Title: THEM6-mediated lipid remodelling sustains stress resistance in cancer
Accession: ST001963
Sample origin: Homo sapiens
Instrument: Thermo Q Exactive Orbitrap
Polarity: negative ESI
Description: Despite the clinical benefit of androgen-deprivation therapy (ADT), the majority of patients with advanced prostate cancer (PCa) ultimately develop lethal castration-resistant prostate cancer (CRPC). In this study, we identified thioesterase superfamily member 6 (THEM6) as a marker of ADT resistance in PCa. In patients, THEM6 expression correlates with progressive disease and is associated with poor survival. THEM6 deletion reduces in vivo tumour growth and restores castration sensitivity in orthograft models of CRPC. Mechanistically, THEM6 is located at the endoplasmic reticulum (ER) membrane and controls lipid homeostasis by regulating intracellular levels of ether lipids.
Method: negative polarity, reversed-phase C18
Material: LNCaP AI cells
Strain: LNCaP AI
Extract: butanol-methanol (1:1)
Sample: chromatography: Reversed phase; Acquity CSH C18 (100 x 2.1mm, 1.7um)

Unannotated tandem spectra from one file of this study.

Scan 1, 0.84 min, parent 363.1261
#mass	intensity
68.9955	4
87.9170	4
96.9605	3
112.9859	17
265.1478	100
266.1497	4

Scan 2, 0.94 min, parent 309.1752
#mass	intensity
96.9602	12
309.1749	100

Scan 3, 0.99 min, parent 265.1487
#mass	intensity
96.9602	27
265.1484	100

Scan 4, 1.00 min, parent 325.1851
#mass	intensity
93.8717	1
181.1390	1
183.0115	2
212.1886	1
315.1194	2
325.1848	100

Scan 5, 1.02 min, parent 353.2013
#mass	intensity
78.9588	1
79.9573	1
96.9602	11
96.9695	3
198.9183	3
216.9286	1
353.2011	100

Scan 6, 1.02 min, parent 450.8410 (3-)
#mass	intensity
96.9698	18
198.9188	37
216.9290	100
316.8406	55
318.4426	5
334.8517	78
352.8610	21
353.2001	44
396.7982	9
414.8071	7

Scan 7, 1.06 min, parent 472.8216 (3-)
#mass	intensity
198.9178	51
216.9285	53
300.8661	100
318.8781	99
336.8890	23
353.2017	18
418.7852	60
436.7990	47
458.6069	15
847.2972	14

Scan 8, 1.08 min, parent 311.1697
#mass	intensity
183.0117	2
311.1693	100

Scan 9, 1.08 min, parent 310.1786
#mass	intensity
57.9957	2
96.9603	12
183.0123	4
237.7709	2
239.1794	2
310.1783	100

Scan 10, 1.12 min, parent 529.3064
#mass	intensity
52.9825	1
96.9600	9
148.9368	2
498.5395	2
503.0990	2
521.0218	2
529.3055	100

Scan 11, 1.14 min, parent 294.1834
#mass	intensity
65.9419	1
84.0692	1
96.9603	21
96.9695	4
294.1828	100

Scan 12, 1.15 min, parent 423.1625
#mass	intensity
80.9649	2
89.1263	2
92.1087	1
96.9609	2
171.9077	2
180.7922	1
200.8359	2
225.8021	2
325.1848	100
326.1887	4

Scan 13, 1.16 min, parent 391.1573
#mass	intensity
78.9587	3
96.9697	51
148.8543	1
176.9363	46
186.1021	2
194.9470	100
282.8593	1
293.1802	45
293.2115	3

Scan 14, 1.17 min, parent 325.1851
#mass	intensity
183.0118	3
325.1849	100

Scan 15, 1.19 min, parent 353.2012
#mass	intensity
59.9925	2
78.9589	3
96.9603	12
96.9697	18
198.9184	18
216.1956	2
216.9292	9
316.8391	3
344.3830	2
353.2011	100

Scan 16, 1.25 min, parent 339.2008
#mass	intensity
150.1103	3
154.0587	3
173.9656	3
209.9612	3
215.7990	3
312.8503	3
312.8856	3
339.2004	100

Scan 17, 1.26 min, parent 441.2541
#mass	intensity
87.9707	3
96.9604	6
137.8853	3
177.0128	3
206.8949	3
441.2535	100

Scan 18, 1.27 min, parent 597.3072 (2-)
#mass	intensity
129.9676	6
149.8883	6
152.9960	67
181.9019	6
215.8592	6
241.0130	22
281.2494	64
315.0489	28
597.3098	100
1135.6492	6

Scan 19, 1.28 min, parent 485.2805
#mass	intensity
63.9897	5
96.9608	6
97.9978	5
119.0014	5
230.1265	7
286.0403	6
303.3301	5
405.0462	6
485.2802	100

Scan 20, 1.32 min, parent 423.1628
#mass	intensity
94.9036	2
108.9234	2
139.9853	2
150.1444	3
325.1848	100
325.2236	3
406.2227	3

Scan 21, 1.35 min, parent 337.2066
#mass	intensity
78.9588	7
96.9603	10
96.9698	15
122.9760	1
198.9182	12
216.9285	8
282.8560	1
300.8665	10
318.8746	1
337.2062	100

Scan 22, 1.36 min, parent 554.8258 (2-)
#mass	intensity
91.3170	50
198.9180	37
216.9286	46
300.8673	18
318.8770	45
402.8142	52
420.8250	100
438.8357	60
456.8488	11
886.0364	12

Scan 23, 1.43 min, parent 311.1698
#mass	intensity
57.0100	1
57.9124	1
75.0418	1
82.9938	1
123.8867	1
180.0337	1
183.0126	1
185.9328	1
199.0882	1
311.1693	100

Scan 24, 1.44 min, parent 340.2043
#mass	intensity
64.8929	2
101.1083	2
106.1078	2
164.8078	2
340.2038	100

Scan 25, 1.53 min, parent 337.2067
#mass	intensity
78.9587	32
96.9602	10
96.9698	72
180.9082	4
198.9185	52
216.9289	41
282.8555	5
300.8670	37
318.8785	4
337.2066	100

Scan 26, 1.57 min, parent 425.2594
#mass	intensity
91.3238	2
96.9601	4
218.7225	1
281.5992	1
319.2378	1
425.2589	100

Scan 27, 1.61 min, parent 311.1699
#mass	intensity
113.3385	1
183.0126	2
198.1486	1
311.1693	100

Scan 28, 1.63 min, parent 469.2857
#mass	intensity
96.9603	6
190.0485	1
289.1860	1
361.1848	1
469.2852	100

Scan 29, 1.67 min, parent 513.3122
#mass	intensity
96.9602	3
298.8593	3
316.8697	4
327.1078	2
368.8638	2
494.4814	2
513.3116	100

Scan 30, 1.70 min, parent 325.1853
#mass	intensity
66.0350	1
106.9325	1
183.0123	2
325.1847	100

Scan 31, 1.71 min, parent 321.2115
#mass	intensity
60.5364	1
75.7812	1
86.2685	1
89.3689	1
96.9603	14
112.5207	1
119.4558	2
173.4223	2
273.3744	2
321.2109	100

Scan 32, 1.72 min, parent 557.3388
#mass	intensity
67.9490	3
96.9603	4
197.1895	3
312.9956	3
427.0318	3
488.9817	3
557.3370	100

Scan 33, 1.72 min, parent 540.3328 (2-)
#mass	intensity
118.7701	2
131.9075	2
184.8991	2
224.0691	9
255.2334	100
256.2365	3
480.3106	62
481.3171	3
529.7061	2
758.6415	2

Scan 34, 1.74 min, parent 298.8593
#mass	intensity
122.8997	100

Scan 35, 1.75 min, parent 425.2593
#mass	intensity
87.9176	4
96.9602	6
101.8847	4
197.7908	4
364.1295	5
425.2588	100

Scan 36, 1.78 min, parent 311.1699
#mass	intensity
57.0468	1
177.6026	1
183.0125	1
311.1695	100

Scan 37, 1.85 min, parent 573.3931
#mass	intensity
90.9293	2
224.0704	6
288.2932	100
289.2973	3
295.9400	2
456.7618	3
513.3707	43

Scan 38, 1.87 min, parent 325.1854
#mass	intensity
66.0433	1
68.4054	1
84.2908	1
99.6630	1
325.1849	100

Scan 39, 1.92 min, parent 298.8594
#mass	intensity
119.9729	91
129.9802	86
298.8566	100

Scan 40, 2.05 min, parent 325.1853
#mass	intensity
56.9738	1
78.9586	1
131.1238	1
138.0685	1
183.0127	2
191.9277	1
195.8472	1
291.7274	1
325.1848	100

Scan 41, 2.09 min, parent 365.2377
#mass	intensity
68.4164	2
96.9603	8
107.2166	2
109.2587	2
138.2251	2
188.6202	2
207.6305	2
249.1862	2
365.2372	100

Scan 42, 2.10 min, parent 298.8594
#mass	intensity
57.1787	43
61.6108	40
64.7955	39
71.1410	35
77.1385	37
89.3505	45
91.3244	100
267.1344	45

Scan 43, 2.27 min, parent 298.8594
#mass	intensity
79.0137	73
133.1717	74
219.9826	91
298.8602	100

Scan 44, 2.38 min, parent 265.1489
#mass	intensity
96.9602	28
265.1483	100

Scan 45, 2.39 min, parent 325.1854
#mass	intensity
71.0784	1
282.1570	1
285.8082	1
306.8188	2
319.8893	1
325.1848	100

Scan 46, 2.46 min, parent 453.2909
#mass	intensity
58.9873	2
76.9792	2
96.9602	3
424.3476	2
453.2902	100

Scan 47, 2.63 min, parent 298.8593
#mass	intensity
78.9587	18
152.9136	14
166.9356	12
206.9930	15
280.8091	100

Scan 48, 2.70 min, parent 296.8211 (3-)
#mass	intensity
78.9588	12
158.9257	1
176.9361	21
178.8841	1
196.8955	3
216.8540	7
278.8100	100
279.8109	6
296.8205	17

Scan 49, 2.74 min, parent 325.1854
#mass	intensity
61.2913	1
91.6369	1
94.2699	1
138.2590	1
138.5831	1
283.5576	1
306.8183	2
325.1850	100

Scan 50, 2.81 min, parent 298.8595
#mass	intensity
56.2080	15
66.5058	15
70.6742	17
78.9588	21
107.4421	17
117.1907	19
125.3735	20
125.4272	18
247.8019	18
280.8093	100

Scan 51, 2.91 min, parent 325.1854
#mass	intensity
92.9530	1
119.9015	1
146.8228	1
274.2916	1
325.1851	100

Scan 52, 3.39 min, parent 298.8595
#mass	intensity
64.0930	46
180.7866	63
208.9334	56
222.1817	54
280.8109	100
295.3046	53

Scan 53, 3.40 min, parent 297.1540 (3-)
#mass	intensity
78.9589	16
91.3172	4
158.9257	3
176.9364	54
196.8951	2
278.8102	100
278.8842	4
279.8098	25
297.1536	79
562.9931	2

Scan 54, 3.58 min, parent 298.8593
#mass	intensity
121.9792	42
144.0071	38
280.8101	100

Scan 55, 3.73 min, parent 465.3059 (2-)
#mass	intensity
85.5651	3
91.3155	6
96.9600	4
154.7434	4
316.7092	3
356.7972	4
372.1177	4
465.3044	100
611.1300	4
721.4854	4

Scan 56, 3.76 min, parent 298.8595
#mass	intensity
52.7235	35
54.3326	36
54.3706	37
58.2948	36
86.6753	40
91.3236	100
128.7223	47
137.2970	53
167.7480	54

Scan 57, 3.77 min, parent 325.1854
#mass	intensity
54.0131	1
85.1122	1
123.9164	1
172.0080	1
178.0475	1
183.0116	1
195.8329	1
278.0468	1
325.1850	100

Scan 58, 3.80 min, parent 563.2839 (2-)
#mass	intensity
96.9604	4
96.9698	2
465.3054	100
466.3087	7

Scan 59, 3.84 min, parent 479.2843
#mass	intensity
73.9708	2
96.9602	100
220.7625	2
479.2855	15

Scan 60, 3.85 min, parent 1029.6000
#mass	intensity
96.9603	1
465.3051	100
466.3100	4

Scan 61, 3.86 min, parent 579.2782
#mass	intensity
68.9643	1
71.9527	1
78.9589	2
89.8750	1
96.9601	9
467.3665	2
481.3006	100
482.3032	5
502.4765	2

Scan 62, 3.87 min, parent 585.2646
#mass	intensity
53.9211	2
96.9603	16
96.9699	3
114.9909	3
299.7961	3
465.3052	100
466.3110	12
585.2623	5

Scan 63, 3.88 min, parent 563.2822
#mass	intensity
96.9602	9
98.9560	5
98.9644	1
465.3054	10
466.3086	11
467.3069	100
468.3073	5

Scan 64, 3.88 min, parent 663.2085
#mass	intensity
70.8997	2
78.9587	2
96.9697	5
105.8998	2
120.9965	2
178.8844	23
196.8952	100
256.2038	2
467.3091	9

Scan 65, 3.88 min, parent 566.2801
#mass	intensity
96.9601	6
96.9699	1
98.9560	8
352.8150	3
370.8244	1
466.3087	14
467.3064	11
468.3078	100
469.3119	5

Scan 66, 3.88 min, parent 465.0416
#mass	intensity
96.9603	100

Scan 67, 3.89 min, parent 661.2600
#mass	intensity
96.9602	5
96.9697	11
114.9935	2
115.0624	3
176.9364	3
194.9468	6
465.3053	100
466.3067	5
587.9501	3

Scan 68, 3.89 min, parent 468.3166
#mass	intensity
96.9603	36
98.9560	100
98.9644	19
334.8039	4
352.8141	16
364.6731	2

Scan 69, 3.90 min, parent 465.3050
#mass	intensity
96.9602	31
465.3053	100

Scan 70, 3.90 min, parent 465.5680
#mass	intensity
96.9602	100

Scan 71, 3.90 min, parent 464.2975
#mass	intensity
79.9571	2
96.9602	100

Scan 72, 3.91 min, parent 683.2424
#mass	intensity
71.9870	4
84.0848	4
96.9697	19
201.8562	5
226.2256	5
465.3052	100
466.3071	7
530.3234	6
585.2664	42
630.4392	5

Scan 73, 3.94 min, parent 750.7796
#mass	intensity
96.9699	28
194.9479	19
305.9588	18
310.8565	17
420.8252	22
438.8355	31
456.8472	100
459.9045	18
590.4649	18
649.7090	19

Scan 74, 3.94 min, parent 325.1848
#mass	intensity
55.9003	1
56.9365	1
70.9594	1
86.9090	1
252.0795	1
320.2791	2
325.1851	100

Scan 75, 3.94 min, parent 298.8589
#mass	intensity
62.6675	90
64.6487	71
109.7412	91
112.6353	97
156.4753	93
206.7085	100

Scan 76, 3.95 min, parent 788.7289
#mass	intensity
96.9697	100
115.8428	45
166.9807	48
176.9373	62
180.1164	49
194.9468	52
458.7780	72
574.7550	71
667.0179	56
750.4631	57

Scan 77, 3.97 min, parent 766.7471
#mass	intensity
128.8491	21
158.0811	23
238.7278	22
239.1572	25
436.7888	100
454.7986	25
472.8129	46
543.2601	27
617.1062	23
706.8790	22

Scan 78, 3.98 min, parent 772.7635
#mass	intensity
96.9698	38
105.8973	43
139.1107	46
176.9349	38
442.8078	98
460.8209	43
478.8279	100
480.6992	42
579.9279	52
604.1259	43

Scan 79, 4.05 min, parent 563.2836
#mass	intensity
96.9602	10
465.3052	100
466.3090	9

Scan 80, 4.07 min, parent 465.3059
#mass	intensity
96.9602	29
465.3054	100

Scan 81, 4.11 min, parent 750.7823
#mass	intensity
96.9698	52
194.9483	19
216.9301	18
280.2420	16
318.8767	21
420.8280	52
438.8353	34
456.8517	100
492.1071	16
550.9001	17

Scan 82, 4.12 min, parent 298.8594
#mass	intensity
51.6022	40
52.8608	39
61.7850	41
91.3172	100
178.3386	51
227.0834	46
278.1403	45

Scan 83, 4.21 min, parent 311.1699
#mass	intensity
99.9393	1
144.0079	1
183.0126	1
265.9706	1
307.6784	1
311.1696	100

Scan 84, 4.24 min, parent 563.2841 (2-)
#mass	intensity
96.9604	6
96.9700	3
176.9368	2
194.9476	2
411.6995	2
465.3055	100
466.3080	7
634.2574	2
807.8492	2
1024.2455	2

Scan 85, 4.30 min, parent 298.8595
#mass	intensity
64.0450	84
92.1112	95
96.9842	86
124.8676	100

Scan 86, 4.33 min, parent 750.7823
#mass	intensity
96.9694	55
194.9477	24
216.9285	17
318.8778	21
438.8354	21
456.8480	100
618.3367	17

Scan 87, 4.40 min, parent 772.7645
#mass	intensity
53.9544	32
58.9715	35
87.9129	37
96.9700	96
151.0351	43
193.8504	41
269.2781	51
442.8077	100
460.8217	91
465.3687	42

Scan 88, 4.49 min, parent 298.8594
#mass	intensity
58.9790	85
153.9061	100

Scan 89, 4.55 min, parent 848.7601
#mass	intensity
438.8394	11
456.8461	100
554.8225	36
634.2399	10

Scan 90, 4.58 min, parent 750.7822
#mass	intensity
96.9697	54
176.9364	17
216.9296	16
420.8259	63
438.3570	12
438.8370	43
456.8468	100
469.0092	13
493.9183	15
697.0894	14

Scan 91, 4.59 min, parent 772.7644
#mass	intensity
72.0795	21
96.9695	39
208.9263	21
225.2701	25
442.8083	100
460.8246	26
478.8272	42
488.7854	26
718.0099	26
748.1052	26

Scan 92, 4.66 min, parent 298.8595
#mass	intensity
291.1606	100

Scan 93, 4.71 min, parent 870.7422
#mass	intensity
157.9860	67
233.1247	65
576.8087	100
594.4722	76
756.2994	84

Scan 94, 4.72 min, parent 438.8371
#mass	intensity
59.0756	37
59.9253	37
61.0324	46
84.9648	37
88.1197	37
96.9699	68
160.0179	42
300.8680	100
304.1078	50
432.2582	51

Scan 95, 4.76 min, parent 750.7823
#mass	intensity
78.9585	13
96.9698	29
105.0940	13
194.9479	19
216.9294	17
332.8291	13
420.8283	44
438.4177	13
438.8373	26
456.8482	100

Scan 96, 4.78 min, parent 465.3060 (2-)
#mass	intensity
96.9602	20
101.0865	4
112.9550	4
223.7250	4
288.1164	4
347.4631	5
377.4513	4
465.3055	100
660.9861	5
790.8431	5

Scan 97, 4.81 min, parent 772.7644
#mass	intensity
96.9696	63
212.2620	42
352.2498	42
424.7945	70
436.7959	50
442.8097	100
459.7024	48
478.8287	88
522.7764	60
525.4898	52

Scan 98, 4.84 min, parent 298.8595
#mass	intensity
118.0036	100
174.9886	95
268.0851	96

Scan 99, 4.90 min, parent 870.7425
#mass	intensity
153.9301	86
460.8133	84
576.8050	100
866.1345	98

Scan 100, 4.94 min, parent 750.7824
#mass	intensity
96.9695	33
131.0197	16
149.0988	17
194.9478	20
385.8808	15
407.2443	16
420.8244	61
438.8366	19
456.8486	100
593.1498	17

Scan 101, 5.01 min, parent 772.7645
#mass	intensity
96.9698	58
194.9470	34
363.2620	31
408.4789	32
424.7957	38
442.8055	100
460.8191	45
478.8310	41
484.1349	37
770.2911	34

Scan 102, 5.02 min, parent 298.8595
#mass	intensity
60.0026	84
115.0757	92
170.0308	100
171.1302	95

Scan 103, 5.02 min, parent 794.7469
#mass	intensity
135.8466	67
159.0185	65
164.8062	81
204.0269	82
467.3851	78
526.7508	100
621.7060	83

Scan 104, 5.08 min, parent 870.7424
#mass	intensity
74.9041	39
126.0973	42
243.0469	46
255.0560	48
460.8161	69
474.7865	46
478.8289	100
576.8076	95
595.4617	49
632.3013	45

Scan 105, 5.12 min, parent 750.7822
#mass	intensity
78.9591	14
96.9699	20
176.9365	14
194.9464	24
216.9295	17
318.8773	15
420.8247	26
438.8355	47
456.8487	100
478.0716	13

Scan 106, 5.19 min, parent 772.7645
#mass	intensity
87.9030	17
96.9694	25
101.9443	19
157.2000	17
278.7477	24
442.8091	100
460.8206	44
478.8270	77
498.8727	24
576.8027	25

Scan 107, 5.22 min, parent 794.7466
#mass	intensity
96.9696	100
166.8785	45
318.0890	48
319.0602	43
531.4171	43
539.2061	51
544.7549	81
566.3487	52
647.2888	49

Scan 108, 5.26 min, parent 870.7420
#mass	intensity
87.9122	54
96.9695	54
460.8186	100
691.8172	59
862.8511	57

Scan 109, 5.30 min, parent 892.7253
#mass	intensity
79.0553	42
160.0979	50
240.8191	50
242.3078	45
526.7424	59
528.5536	59
544.7535	100
738.1887	53

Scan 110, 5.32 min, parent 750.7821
#mass	intensity
96.9696	46
176.9360	15
194.9475	20
216.9284	16
290.7886	10
318.8795	14
420.8252	38
438.8366	50
456.8464	100
604.2905	11

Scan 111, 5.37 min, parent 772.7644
#mass	intensity
96.9697	35
176.9361	32
422.2737	23
424.7970	32
442.8078	100
460.8156	29
476.8924	22
478.8252	75
611.0480	22
769.0786	26

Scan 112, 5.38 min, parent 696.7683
#mass	intensity
59.6457	37
61.9577	33
91.3170	100
96.9697	43
103.0720	39
219.7190	43

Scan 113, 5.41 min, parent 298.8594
#mass	intensity
109.9118	100
135.9563	93
162.1239	84
175.0274	95
190.9607	79
211.1167	94

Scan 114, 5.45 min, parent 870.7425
#mass	intensity
96.9699	100
176.9370	62
349.6917	60
400.1213	65
442.8099	79
478.8286	80
531.5793	74
576.0319	76
576.8090	91

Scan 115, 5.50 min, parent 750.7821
#mass	intensity
96.9698	40
194.9476	12
216.9304	10
293.9749	8
318.8762	17
336.8837	8
402.8126	9
420.8264	29
438.8373	37
456.8459	100

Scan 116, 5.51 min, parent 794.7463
#mass	intensity
63.9677	46
96.9700	56
309.8269	45
382.0084	44
383.4187	45
455.3886	43
544.7551	100
545.5211	56
576.7744	57

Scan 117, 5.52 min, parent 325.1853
#mass	intensity
116.6600	1
183.0126	2
188.0750	1
222.5387	1
316.4395	1
325.1850	100

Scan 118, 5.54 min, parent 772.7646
#mass	intensity
96.9698	28
179.0930	20
194.9470	23
210.9989	21
424.7940	42
442.8086	78
460.8185	100
478.8258	38
633.6621	24
